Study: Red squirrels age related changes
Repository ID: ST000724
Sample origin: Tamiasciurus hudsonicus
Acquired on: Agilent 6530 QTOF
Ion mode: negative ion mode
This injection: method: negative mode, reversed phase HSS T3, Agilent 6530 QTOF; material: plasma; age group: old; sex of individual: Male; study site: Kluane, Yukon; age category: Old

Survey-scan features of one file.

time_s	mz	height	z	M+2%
99	162.055	1.3e3	-	-
100	403.051	1.4e3	-	-
102	199.805	4.1e3	-	-
102	128.054	3.4e3	-	-
102	205.839	1.4e3	-	-
103	195.811	5.9e3	-	-
103	207.837	1.5e3	-	-
103	227.069	1.2e3	-	-
103	197.049	3.5e3	-	-
103	273.072	2.8e3	1	-
103	227.905	1.8e3	-	-
104	197.807	7.1e3	-	-
104	127.041	3.0e3	-	-
104	257.819	7.8e3	-	-
105	103.040	4.4e3	-	-
105	293.855	2.0e3	-	-
106	397.100	2.7e3	-	-
106	164.993	2.6e3	-	-
106	248.967	2.5e3	-	-
106	281.031	1.5e3	-	-
106	289.861	5.9e3	1	-
106	259.816	2.8e3	-	-
108	357.100	2.2e3	-	-
108	221.071	2.2e3	-	-
108	388.025	1.5e3	-	-
108	207.077	1.3e3	-	-
109	393.102	3.0e3	1	-
109	371.121	5.4e3	1	-
109	219.076	3.8e3	-	-
109	403.047	2.3e3	-	-
109	487.155	1.5e3	1	69
110	487.159	1.6e3	1	64
111	615.095	3.8e3	1	-
111	336.063	3.0e3	1	-
111	608.122	1.3e3	-	-
112	427.915	4.1e3	-	-
112	327.029	3.9e3	-	-
112	391.938	3.0e3	1	53
112	203.056	2.7e3	-	-
112	573.128	2.2e3	-	-
112	572.144	2.2e3	-	-
112	330.069	1.5e3	-	-
112	619.104	1.3e3	1	-
112	593.112	7.6e3	1	38
112	847.197	4.5e3	1	-
112	571.129	4.4e3	-	-
112	586.142	4.4e3	1	44
112	429.912	4.1e3	1	33
112	655.102	3.5e3	1	15
112	135.031	3.2e3	-	-
112	818.243	3.1e3	1	-
112	803.234	3.0e3	1	-
112	357.097	2.7e3	1	-
112	625.120	2.6e3	1	-
112	318.061	2.3e3	-	-
112	397.031	1.9e3	-	-
112	840.227	1.7e3	-	-
112	841.200	1.4e3	-	-
113	677.085	2.1e3	-	-
113	617.092	1.6e3	1	-
113	88.988	1.5e3	-	-
113	397.099	7.9e3	1	-
113	259.045	6.3e3	-	-
113	428.124	4.5e3	1	19
113	349.872	1.3e3	-	-
114	197.008	5.6e3	-	-
114	85.030	3.6e3	-	-
114	175.025	2.7e3	-	-
114	164.996	2.5e3	-	-
114	197.051	2.5e3	-	-
114	450.108	1.6e3	-	-
114	291.858	5.6e3	-	-
114	186.977	2.5e3	-	-
114	293.853	2.0e3	-	-
114	151.001	1.9e3	-	-
114	290.070	1.6e3	-	-
115	199.804	2.7e3	-	-
115	320.886	1.6e3	-	-
115	322.882	1.6e3	-	-
115	218.001	1.2e3	-	-
116	195.811	4.6e3	-	-
116	228.032	2.2e3	-	-
116	322.886	1.5e3	-	-
116	197.808	4.8e3	-	-
118	213.890	1.3e3	-	-
119	207.836	2.4e3	-	-
119	164.945	3.6e3	-	-
123	157.013	1.7e3	-	-
124	190.927	1.5e3	-	-
124	205.839	2.8e3	-	-
125	180.973	1.4e3	-	-
126	203.055	2.4e3	-	-
127	131.035	6.8e3	1	-
128	145.051	2.1e3	-	-
129	102.956	1.4e3	-	-
131	174.956	4.1e3	-	-
132	142.050	4.8e3	-	-
133	190.051	3.1e3	-	-
134	275.064	2.2e3	-	-
136	117.055	2.7e3	-	-
138	167.047	3.8e3	-	-
140	183.027	3.6e3	1	-
141	172.998	1.8e3	-	-
144	157.012	1.2e3	-	-
144	270.119	1.2e3	-	-
145	178.977	1.6e3	-	-
146	210.074	3.0e3	-	-
147	142.087	6.5e3	1	-
149	300.046	2.8e3	-	-
149	310.002	1.6e3	-	-
150	291.941	5.4e3	-	-
150	267.074	1.4e3	-	-
150	215.033	7.8e3	-	-
150	289.944	7.8e3	-	-
150	217.030	3.1e3	-	-
150	188.092	2.4e3	-	-
150	120.997	2.2e3	-	-
150	301.067	1.3e3	-	-
151	344.135	3.3e3	-	-
151	290.940	2.2e3	-	-
151	288.937	2.1e3	-	-
151	420.045	1.8e3	-	-
151	547.144	1.3e3	-	-
151	445.120	4.9e3	1	-
151	257.078	1.7e3	-	-
151	245.113	1.3e3	-	-
152	295.050	3.8e3	-	-
152	422.157	3.2e3	1	-
152	202.046	1.9e3	-	-
152	421.045	1.8e3	1	-
152	294.033	3.1e3	-	-
152	284.017	2.8e3	-	-
153	548.148	2.2e3	1	21
153	593.146	2.0e3	-	-
153	290.943	2.0e3	-	-
153	418.037	1.8e3	-	-
153	165.190	1.3e3	-	-
153	170.009	7.8e3	-	-
153	147.046	5.4e3	1	-
153	583.117	4.8e3	1	45
153	419.116	4.7e3	-	-
153	413.103	3.5e3	1	-
153	409.092	1.8e3	-	-
153	418.041	1.8e3	-	-
153	532.178	1.6e3	1	-
153	299.972	1.3e3	-	-
154	200.048	6.1e3	1	-
154	419.046	5.6e3	-	-
154	329.150	4.3e3	1	-
154	326.910	3.1e3	1	33
154	538.194	2.7e3	1	-
154	324.913	2.6e3	-	-
154	429.075	2.6e3	1	-
154	260.059	6.4e3	1	-
154	290.012	2.2e3	-	-
154	109.029	1.5e3	-	-
155	237.066	4.1e3	-	-
155	235.073	3.2e3	-	-
155	403.077	1.3e3	-	-
156	131.034	6.1e3	-	-
156	197.044	2.8e3	-	-
160	164.942	2.0e3	-	-
164	430.154	1.6e3	-	-
165	205.839	2.4e3	-	-
166	257.819	3.4e3	-	-
166	432.150	1.3e3	-	-
167	430.157	1.5e3	-	-
169	287.088	2.9e3	1	-
170	277.059	3.3e3	1	39
170	215.021	2.9e3	-	-
170	241.082	1.5e3	-	-
171	364.109	1.4e3	-	-
171	225.055	1.4e3	-	-
172	255.822	3.5e3	-	-
172	385.867	1.2e3	-	-
173	291.016	5.3e3	-	-
173	280.987	3.3e3	-	-
173	223.028	5.9e3	1	-
173	259.004	3.3e3	1	39
173	447.064	1.6e3	-	-
173	348.901	1.4e3	-	-
173	96.961	1.3e3	-	-
173	282.986	1.3e3	-	-
174	143.034	2.9e3	-	-
174	73.030	2.7e3	-	-
174	383.870	1.6e3	-	-
174	131.035	1.4e3	-	-
174	259.816	1.3e3	-	-
175	164.037	1.2e3	-	-
177	190.928	2.0e3	-	-
177	180.973	1.5e3	-	-
179	145.051	2.0e3	-	-
180	215.034	1.4e3	-	-
180	161.079	1.3e3	-	-
184	185.043	1.9e3	-	-
185	186.113	1.3e3	-	-
186	164.936	1.7e3	-	-
188	380.165	1.3e3	-	-
193	180.016	2.9e3	-	-
193	132.049	1.5e3	-	-
194	180.015	3.2e3	-	-
194	102.956	1.3e3	-	-
198	207.836	2.3e3	-	-
201	190.926	1.4e3	-	-
202	286.091	4.3e3	-	-
203	254.080	4.0e3	1	32
203	276.062	2.6e3	-	-
205	174.956	4.7e3	-	-
206	176.038	2.7e3	-	-
209	178.977	2.1e3	-	-
211	164.932	1.6e3	-	-
215	175.013	2.2e3	-	-
216	185.043	3.1e3	-	-
217	285.095	1.3e3	-	-
218	213.037	3.8e3	-	-
218	203.010	3.0e3	-	-
218	205.007	1.2e3	-	-
218	167.032	5.0e3	-	-
219	274.046	3.1e3	-	-
219	217.026	1.3e3	-	-
219	330.953	1.3e3	-	-
219	181.027	2.1e3	-	-
219	207.074	1.7e3	-	-
219	249.091	1.5e3	-	-
220	265.035	2.5e3	-	-
220	274.051	2.4e3	-	-
220	242.058	2.2e3	-	-
220	371.122	6.2e3	1	76
220	393.104	2.5e3	1	65
220	221.093	2.1e3	-	-
220	313.090	2.0e3	-	-
220	493.119	1.5e3	1	-
221	83.051	2.8e3	-	-
221	101.061	1.7e3	-	-
221	387.089	1.6e3	1	-
221	127.040	1.5e3	-	-
221	487.112	1.4e3	-	-
221	189.076	1.4e3	-	-
221	702.145	1.3e3	1	81
221	841.305	2.2e3	1	-
221	657.222	2.1e3	1	65
221	489.108	2.1e3	1	97
221	389.111	1.8e3	-	-
221	499.063	1.3e3	1	61
222	243.051	4.0e3	-	-
222	843.301	2.9e3	1	49
222	301.067	2.5e3	1	-
222	872.254	1.9e3	1	65
222	870.259	1.6e3	1	-
222	651.204	1.2e3	1	75
223	299.072	3.0e3	-	-
223	144.066	2.0e3	-	-
223	333.039	1.8e3	-	-
223	339.059	1.6e3	-	-
223	288.061	1.3e3	-	-
223	323.019	1.3e3	-	-
224	253.062	3.9e3	-	-
224	215.033	2.4e3	-	-
224	389.120	2.1e3	-	-
225	175.061	1.3e3	-	-
231	261.008	1.6e3	-	-
235	249.038	2.4e3	-	-
237	281.100	3.8e3	1	-
237	400.160	1.3e3	-	-
237	264.109	4.6e3	1	-
237	473.194	2.3e3	1	34
237	332.097	1.3e3	-	-
240	203.002	1.8e3	-	-
241	156.066	1.7e3	-	-
245	157.049	2.2e3	-	-
245	219.087	1.2e3	-	-
245	190.928	1.6e3	-	-
246	307.044	3.4e3	-	-
247	215.032	1.4e3	-	-
247	207.050	1.3e3	-	-
248	196.012	1.7e3	-	-
248	197.022	1.4e3	-	-
249	164.931	1.6e3	-	-
249	137.025	1.9e3	-	-
249	161.045	1.8e3	-	-
251	456.210	1.5e3	-	-
251	190.054	3.8e3	1	-
253	161.047	1.5e3	-	-
258	131.071	1.7e3	-	-
260	164.932	1.7e3	-	-
260	445.092	5.2e3	1	-
260	222.076	2.0e3	-	-
261	269.068	1.3e3	-	-
261	269.065	1.7e3	-	-
262	207.051	1.4e3	-	-
263	242.943	1.3e3	-	-
267	157.050	2.3e3	-	-
267	158.081	1.6e3	-	-
268	187.014	3.7e3	-	-
268	189.011	1.4e3	-	-
268	281.099	1.9e3	-	-
269	145.043	3.4e3	-	-
269	181.018	1.8e3	-	-
270	197.043	8.2e3	1	-
270	259.010	1.7e3	-	-
272	211.061	1.4e3	-	-
274	332.061	1.3e3	-	-
275	205.839	2.4e3	-	-
276	207.836	2.0e3	-	-
278	384.130	2.1e3	1	-
282	259.129	2.8e3	-	-
283	131.071	1.4e3	-	-
284	242.996	3.2e3	-	-
287	182.045	4.9e3	1	-
287	250.033	2.2e3	-	-
293	187.014	4.1e3	-	-
293	281.100	2.4e3	1	-
293	259.013	1.8e3	-	-
293	160.841	6.7e3	-	-
295	224.092	1.7e3	-	-
295	189.012	1.4e3	-	-
295	257.819	2.9e3	-	-
295	164.836	1.9e3	-	-
295	330.097	1.7e3	-	-
295	265.032	1.3e3	-	-
295	259.816	1.2e3	-	-
296	162.839	5.9e3	-	-
296	557.260	2.0e3	1	-
296	214.030	1.7e3	-	-
296	246.038	4.0e3	-	-
296	255.822	3.2e3	-	-
296	236.009	2.4e3	-	-
297	207.837	2.2e3	-	-
300	165.021	1.3e3	-	-
300	364.109	1.7e3	-	-
305	121.029	4.5e3	1	-
310	178.977	2.2e3	-	-
310	293.114	3.4e3	1	-
310	137.025	2.9e3	1	-
312	180.973	1.8e3	-	-
314	815.239	3.9e3	1	11
314	805.210	1.6e3	1	45
315	769.233	2.8e3	1	12
315	207.930	1.2e3	-	-
316	257.071	1.8e3	-	-
321	261.103	6.2e3	1	11
321	259.108	2.3e3	-	-
327	298.067	1.6e3	-	-
327	256.967	1.4e3	-	-
328	262.909	4.3e3	-	-
328	266.995	3.9e3	-	-
328	273.011	2.2e3	-	-
328	222.015	1.9e3	-	-
328	365.050	1.4e3	-	-
328	199.017	1.3e3	-	-
328	119.036	4.2e3	1	-
328	359.035	2.5e3	-	-
328	264.907	2.4e3	-	-
329	261.903	3.6e3	-	-
329	263.901	2.3e3	-	-
329	164.835	1.8e3	-	-
329	131.071	1.2e3	-	-
339	363.144	1.8e3	-	-
339	59.015	2.6e3	-	-
339	189.029	2.0e3	-	-
340	216.123	7.3e3	1	-
340	199.058	4.6e3	1	-
340	467.132	2.0e3	-	-
340	431.155	1.5e3	1	-
345	260.054	1.4e3	-	-
347	242.942	1.4e3	-	-
348	151.040	1.8e3	-	-
350	141.055	1.6e3	-	-
350	207.836	2.1e3	-	-
350	250.072	1.3e3	-	-
352	159.066	4.5e3	1	-
354	165.020	1.9e3	-	-
355	172.040	3.0e3	-	-
355	173.039	3.0e3	-	-
361	257.819	2.4e3	-	-
361	242.944	1.4e3	-	-
361	241.076	1.3e3	-	-
368	201.076	2.3e3	-	-
374	164.928	2.2e3	-	-
379	131.071	3.4e3	-	-
385	299.075	1.8e3	-	-
387	231.077	6.1e3	1	-
388	207.836	2.5e3	-	-
389	158.082	1.7e3	-	-
390	419.089	1.3e3	-	-
390	397.106	3.8e3	1	36
390	429.117	2.7e3	1	-
393	131.071	5.6e3	1	-
396	205.839	2.6e3	-	-
396	317.076	2.1e3	1	-
397	190.050	1.5e3	-	-
397	257.819	2.6e3	-	-
397	307.047	1.4e3	-	-
398	255.822	2.5e3	-	-
400	165.055	6.6e3	1	-
404	381.111	5.1e3	1	35
404	403.095	2.4e3	-	-
405	283.134	5.6e3	1	-
405	413.122	4.4e3	1	-
405	239.143	1.8e3	1	-
